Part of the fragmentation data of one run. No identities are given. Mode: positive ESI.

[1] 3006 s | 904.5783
# TOP
886.730, 887.743
# HIGH
872.472
# MID
299.012, 321.256, 533.929, 546.460, 605.597, 606.521, 644.499, 707.209, 724.459, 763.865, 803.606, 810.636, 847.198, 848.487, 869.718, 885.719
# LOW
193.099, 286.982, 595.370, 615.357, 620.528, 621.305, 744.185, 745.558, 819.660

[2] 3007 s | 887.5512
# TOP
283.015
# HIGH
184.070
# MID
95.084, 284.018, 285.019, 341.299
# LOW
96.089, 109.100, 120.965, 121.100, 124.999, 185.076, 189.161, 203.049, 243.021, 247.245, 265.004, 269.223, 287.232, 315.033, 323.725, 343.259, 393.396, 433.233, 573.733, 605.535, 635.793, 820.442

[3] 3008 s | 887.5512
# TOP
627.566
# MID
283.010
# LOW
269.249, 283.976, 285.033, 341.314, 343.350, 603.531, 604.801, 605.598, 625.611, 626.551, 645.633, 802.624, 869.782

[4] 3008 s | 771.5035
# TOP
195.000
# MID
184.070, 577.510
# LOW
176.990, 599.491, 771.501

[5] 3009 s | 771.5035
# TOP
194.982, 577.530, 599.513
# LOW
183.971, 334.144, 433.455, 441.268, 507.382, 515.311, 533.387, 552.389, 553.357, 617.591, 712.347, 753.690

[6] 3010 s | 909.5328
# TOP
283.015
# MID
627.525, 649.507
# LOW
203.050, 265.004, 341.300, 667.518

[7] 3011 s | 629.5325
# TOP
95.084, 342.304, 629.534
# HIGH
91.053, 105.068, 109.100, 119.084, 133.099, 341.301, 343.306
# MID
92.056, 93.069, 96.088, 97.100, 106.072, 107.084, 110.103, 111.115, 117.068, 120.087, 121.100, 123.115, 131.084, 132.087, 134.103, 135.115, 203.176, 204.180

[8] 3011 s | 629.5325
# TOP
342.276
# HIGH
341.297, 343.304
# LOW
203.222, 204.197, 269.220, 270.256, 271.255, 289.331, 291.319, 340.276, 344.375, 396.266

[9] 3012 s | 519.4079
# TOP
501.466
# MID
284.162, 432.385, 451.450, 459.208, 473.401
# LOW
173.121, 212.128, 221.020, 235.208, 264.187, 265.280, 280.776, 303.267, 313.242, 321.158, 341.040, 408.312, 412.226, 413.329, 416.157, 430.240, 433.483, 453.007, 461.225, 476.440, 502.232, 504.156

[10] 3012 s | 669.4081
# TOP
499.232
# MID
250.249, 251.254, 264.264, 443.170, 555.287
# LOW
91.863, 106.891, 107.144, 115.119, 269.240, 283.259, 299.280, 311.290, 339.075, 341.076, 430.314, 464.464, 500.238

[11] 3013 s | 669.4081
# TOP
250.280, 489.540, 581.950, 652.289
# HIGH
229.194, 265.126, 488.775, 490.176, 613.380
# MID
412.701, 433.449, 507.363, 537.031, 610.591, 611.787, 614.420, 628.372, 641.753, 662.057
# LOW
339.303, 414.265, 535.859, 653.148

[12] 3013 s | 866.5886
# TOP
258.060, 609.588
# HIGH
765.571
# MID
430.283, 635.445, 648.481, 667.687, 699.578, 806.627, 807.622, 808.659, 848.710, 849.817, 850.892, 857.819
# LOW
307.287, 324.284, 350.180, 378.303, 433.513, 625.544, 647.508, 721.605, 725.729, 762.727, 768.397, 784.365, 823.402

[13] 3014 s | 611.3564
# TOP
499.233
# MID
443.171, 555.294

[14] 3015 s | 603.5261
# TOP
603.526
# HIGH
95.084, 109.100
# MID
97.100, 111.115, 121.100, 123.115, 135.115, 137.131, 149.130, 265.249
# LOW
93.069, 97.064, 107.084, 133.099, 139.110, 147.115, 151.146, 153.126, 161.130, 163.146, 165.162, 175.146, 177.162, 239.233, 247.239, 263.233, 291.265

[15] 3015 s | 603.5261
# TOP
265.210
# HIGH
263.224
# MID
135.129, 149.089, 151.100, 266.274, 267.263, 291.278, 313.319, 319.317, 321.321, 529.646
# LOW
130.984, 163.097, 175.141, 177.050, 189.132, 247.303, 273.150, 277.246, 283.223, 285.196, 292.261, 320.310, 329.357, 341.387, 453.199, 547.652

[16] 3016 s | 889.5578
# TOP
629.707
# MID
627.716, 628.614, 870.892, 871.757
# LOW
289.221, 309.340, 324.043, 341.244, 343.336, 345.125, 423.450, 492.517, 525.314, 530.354, 581.384, 685.403, 689.894, 690.651, 702.726, 759.928, 807.903, 813.438, 815.483, 833.745, 843.718, 844.584, 854.306

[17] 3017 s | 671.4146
# TOP
653.653
# HIGH
612.417, 613.486
# MID
506.574, 573.638, 583.648, 589.927, 593.738, 611.221
# LOW
250.291, 266.289, 365.336, 371.238, 385.369, 399.361, 433.319, 469.561, 490.711, 507.542, 508.510, 556.641, 572.606, 582.910, 586.345, 615.501, 628.204, 634.576, 654.544

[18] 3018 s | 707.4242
# TOP
184.071
# HIGH
97.075
# MID
185.074
# LOW
124.998, 186.075

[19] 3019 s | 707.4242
# TOP
440.184, 519.383, 689.663, 690.513
# HIGH
180.096, 418.323, 421.432, 479.523, 520.523, 580.502, 635.388, 691.608
# MID
393.268, 504.243, 633.465, 648.196

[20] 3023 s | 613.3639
# TOP
501.238
# HIGH
500.235
# MID
445.177, 557.300
# LOW
444.174, 499.234, 556.298, 613.361

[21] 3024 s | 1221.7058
# TOP
1186.094
# HIGH
611.632, 975.682, 1188.181
# MID
910.967

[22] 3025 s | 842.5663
# TOP
478.388, 547.669, 672.553
# HIGH
264.328, 530.500
# MID
274.932, 447.692, 675.506, 832.256

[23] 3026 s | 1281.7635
# TOP
1264.039, 1281.779
# HIGH
1006.347, 1221.847
# MID
427.497, 529.200, 565.286, 969.795, 993.966, 1124.403, 1223.891
# LOW
398.277, 637.402, 759.320, 779.915, 812.526, 955.956

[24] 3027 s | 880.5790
# TOP
862.713
# HIGH
820.865
# MID
423.759, 713.757, 759.898, 798.703
# LOW
662.485

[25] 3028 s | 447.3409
# TOP
141.045, 289.147
# MID
99.112, 307.147, 429.191, 430.413, 431.121
# LOW
149.038, 269.180, 273.316, 274.097, 287.720, 315.249, 338.253, 370.412, 373.239, 391.415

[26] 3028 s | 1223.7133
# TOP
612.351
# HIGH
500.222, 557.378, 611.409, 613.546
# MID
444.405, 499.268, 501.191, 534.664, 555.363, 556.428, 696.707, 1020.672, 1205.956
# LOW
264.987, 445.409, 491.587, 516.734, 579.257, 597.363, 794.077, 858.720, 863.557, 893.647, 1061.677, 1163.833, 1165.703, 1187.802

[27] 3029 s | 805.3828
# TOP
184.070, 195.033
# HIGH
116.966
# MID
185.074
# LOW
116.057, 124.999, 203.794, 204.778, 234.065, 388.021, 444.133, 611.237, 667.880, 685.131, 800.855

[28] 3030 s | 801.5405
# TOP
742.362
# HIGH
559.410, 582.517, 583.405, 662.933, 745.606, 759.812, 782.843
# MID
277.280, 441.191, 786.097, 795.342
# LOW
607.449

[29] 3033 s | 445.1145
# TOP
359.023, 388.112
# HIGH
149.043, 341.013, 389.115
# MID
225.039, 387.109
# LOW
147.064, 167.053, 223.060, 311.078, 312.082, 324.981, 342.991, 368.144

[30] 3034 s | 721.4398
# TOP
184.062, 704.661
# HIGH
685.812
# MID
184.999, 186.044, 385.209, 442.165, 464.393, 480.495, 484.769, 504.209, 520.300, 624.528, 658.412, 664.286, 702.710
# LOW
340.912, 346.260, 427.078, 449.339, 465.267, 469.293, 539.052, 579.434, 580.381, 639.511, 662.784, 705.580

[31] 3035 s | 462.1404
# TOP
342.013, 360.023
# HIGH
430.083
# MID
149.042, 150.043, 341.011, 359.022
# LOW
120.933, 134.991, 167.052, 173.149, 188.058, 207.195, 222.895, 224.062, 402.159, 421.329, 457.166

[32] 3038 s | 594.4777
# TOP
576.880
# HIGH
517.383, 532.521
# MID
344.347, 367.320, 400.072, 482.121, 489.503, 496.289, 498.473, 504.774, 538.252, 546.730, 548.561, 551.304, 552.632, 575.720
# LOW
248.261, 265.202, 397.461, 411.375, 459.087, 487.076, 500.152, 519.594, 534.549, 577.793, 586.926

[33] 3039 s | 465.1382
# TOP
362.022
# HIGH
343.008, 344.010, 361.022, 432.079
# MID
149.042, 342.016, 360.022
# LOW
116.023, 120.872, 134.001, 138.032, 151.040, 154.034, 208.035, 223.057, 227.040, 252.290, 296.826, 324.967, 341.006, 400.176, 420.219, 462.098

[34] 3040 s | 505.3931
# TOP
487.343
# MID
241.241, 447.094, 474.372, 488.339, 496.753
# LOW
194.985, 219.200, 249.059, 253.177, 263.095, 267.287, 270.199, 272.996, 333.078, 364.275, 405.432, 409.227, 414.130, 427.525, 429.359, 445.264, 448.188, 451.197, 469.453, 489.057, 494.978, 497.676

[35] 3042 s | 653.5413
# TOP
653.540
# HIGH
91.053, 93.069, 95.084, 109.100, 119.084, 131.084
# MID
97.100, 105.068, 107.084, 111.115, 117.068, 121.099, 123.115, 129.068, 133.099, 135.115, 145.099, 147.115, 159.114, 173.130, 201.161, 367.315
# LOW
137.131, 143.084, 161.130, 185.129, 267.265

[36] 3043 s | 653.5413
# TOP
367.356
# HIGH
369.262
# MID
145.130, 341.302
# LOW
143.052, 147.135, 157.092, 159.133, 161.145, 197.183, 201.210, 207.104, 209.086, 213.139, 227.196, 251.214, 269.170, 285.238, 299.257, 313.293, 323.289, 328.269, 351.370, 543.702, 561.626, 597.303, 635.605, 636.517

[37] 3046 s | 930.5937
# TOP
286.906
# MID
667.646, 912.860
# LOW
268.927, 485.287, 576.530, 591.727, 620.352, 627.341, 645.282, 647.258, 649.369, 670.614, 689.509, 746.571, 766.699, 769.756, 774.871, 778.891, 814.759, 839.010, 845.300, 871.851, 872.630, 885.804, 904.596, 912.112, 913.589

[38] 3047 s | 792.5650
# TOP
184.059
# HIGH
733.609
# MID
609.551, 705.624, 746.631, 774.675, 775.684
# LOW
206.159, 238.077, 467.358, 526.296, 564.468, 574.520, 593.213, 606.931, 607.735, 633.471, 647.404, 652.111, 655.801, 689.611, 694.540, 698.108, 707.708, 732.672, 745.463, 780.732, 783.035

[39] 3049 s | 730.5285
# TOP
183.996
# LOW
165.992, 185.134, 436.194, 546.693, 693.883, 711.592, 712.572

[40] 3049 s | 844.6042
# TOP
264.265
# MID
252.265, 282.275
# LOW
256.260, 490.491, 502.491, 504.507, 520.501

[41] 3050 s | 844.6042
# TOP
264.223, 502.509, 520.544
# MID
504.535
# LOW
256.237, 282.287, 490.588, 503.140, 682.543

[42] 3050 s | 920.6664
# TOP
264.265
# HIGH
520.501
# MID
282.275, 502.490
# LOW
252.265, 490.491, 504.507, 844.604

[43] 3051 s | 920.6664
# TOP
844.658
# HIGH
520.559, 862.672
# MID
538.517
# LOW
502.570, 682.703, 700.621, 845.671, 861.788

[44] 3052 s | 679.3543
# TOP
184.071
# MID
185.074, 549.305, 605.367
# LOW
124.998, 311.290, 323.254, 493.244, 495.255, 511.253, 661.428

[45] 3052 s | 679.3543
# TOP
623.480
# HIGH
323.274
# MID
368.354, 567.427, 582.640, 660.811, 661.645
# LOW
184.093, 273.013, 331.290, 408.325, 470.320, 495.426, 533.708, 551.469, 580.210, 621.755, 635.429, 662.318

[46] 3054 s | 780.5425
# TOP
183.991
# MID
721.288
# LOW
496.824, 597.675, 762.668

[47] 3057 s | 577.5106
# TOP
95.084, 577.511
# HIGH
97.100, 109.100, 121.100, 123.115, 135.115
# MID
93.069, 107.084, 111.115, 137.131, 149.130, 239.234, 247.239, 265.249
# LOW
97.064, 99.079, 125.131, 139.109, 151.146, 153.125, 163.146, 165.162, 177.161, 179.178, 219.208, 221.223, 237.218

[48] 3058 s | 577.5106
# TOP
265.294
# HIGH
237.266, 239.225, 321.234
# MID
135.167, 165.204, 247.185, 503.564, 559.629
# LOW
121.118, 137.117, 149.142, 151.139, 163.060, 164.090, 173.174, 179.230, 221.140, 238.298, 240.298, 266.239, 325.372, 341.393, 435.519, 476.501, 497.424, 518.412, 560.470

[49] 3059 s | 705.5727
# TOP
184.071
# MID
185.074, 186.075
# LOW
124.998

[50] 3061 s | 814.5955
# TOP
184.015
# HIGH
755.581, 796.781, 797.537
# MID
325.289, 575.359, 596.720, 629.692, 631.616, 668.198, 703.630, 716.385, 728.503, 758.629, 771.689
# LOW
219.252, 377.316, 453.371, 472.270, 544.436, 545.426, 566.443, 627.611, 652.571, 673.771, 729.720, 754.652, 779.121

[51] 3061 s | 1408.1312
# TOP
184.071
# MID
124.998, 185.074
# LOW
98.983, 186.075

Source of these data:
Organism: Homo sapiens
MS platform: LTQ Orbitrap Velos
Study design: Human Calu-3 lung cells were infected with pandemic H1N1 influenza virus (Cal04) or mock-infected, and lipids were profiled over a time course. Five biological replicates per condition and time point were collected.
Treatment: pandemic H1N1 influenza virus (Cal04)
Material: cultured lung cells, lipid extract
Time: 48 h
Strain: Calu-3
Extract: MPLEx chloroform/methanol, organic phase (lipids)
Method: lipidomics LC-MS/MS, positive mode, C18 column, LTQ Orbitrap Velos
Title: Human Calu-3 cell lipidome response to H1N1
